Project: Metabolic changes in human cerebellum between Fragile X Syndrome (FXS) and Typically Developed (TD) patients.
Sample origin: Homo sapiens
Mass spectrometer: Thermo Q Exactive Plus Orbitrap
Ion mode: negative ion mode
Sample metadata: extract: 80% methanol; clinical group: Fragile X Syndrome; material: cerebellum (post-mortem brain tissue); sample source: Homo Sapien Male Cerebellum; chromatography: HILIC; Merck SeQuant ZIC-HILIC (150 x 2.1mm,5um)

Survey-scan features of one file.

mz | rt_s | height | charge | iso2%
89.018 | 311 | 7.5e4 | - | -
125.035 | 311 | 7.4e4 | - | -
149.046 | 311 | 6.4e4 | - | -
108.019 | 311 | 5.5e4 | - | -
111.055 | 311 | 5.4e4 | - | -
134.071 | 311 | 5.3e4 | - | -
173.046 | 311 | 5.0e4 | - | -
201.077 | 311 | 4.9e4 | - | -
97.039 | 311 | 4.4e4 | - | -
165.077 | 311 | 4.2e4 | - | -
160.051 | 311 | 4.0e4 | - | -
210.078 | 311 | 3.8e4 | - | -
119.024 | 311 | 3.7e4 | - | -
196.062 | 311 | 3.6e4 | - | -
324.075 | 311 | 3.3e4 | - | -
203.093 | 311 | 3.0e4 | - | -
144.110 | 311 | 2.9e4 | - | -
196.903 | 311 | 2.8e4 | - | -
138.030 | 311 | 2.7e4 | - | -
116.071 | 311 | 2.5e4 | - | -
164.082 | 311 | 2.2e4 | - | -
122.032 | 311 | 2.2e4 | - | -
296.931 | 311 | 2.1e4 | - | -
203.103 | 313 | 1.2e5 | - | -
71.012 | 313 | 6.8e4 | - | -
107.049 | 313 | 3.2e4 | - | -
219.992 | 313 | 2.8e4 | - | -
170.081 | 313 | 2.3e4 | - | -
136.918 | 313 | 2.2e4 | - | -
87.007 | 314 | 1.7e5 | - | -
187.041 | 314 | 8.1e4 | - | -
171.946 | 314 | 4.7e4 | - | -
272.884 | 314 | 3.0e4 | - | -
213.149 | 314 | 2.8e4 | - | -
220.101 | 315 | 4.4e4 | - | -
143.070 | 317 | 8.7e4 | - | -
151.039 | 317 | 3.1e4 | - | -
186.114 | 317 | 2.7e4 | - | -
115.943 | 317 | 2.3e4 | - | -
269.024 | 317 | 3.1e4 | - | -
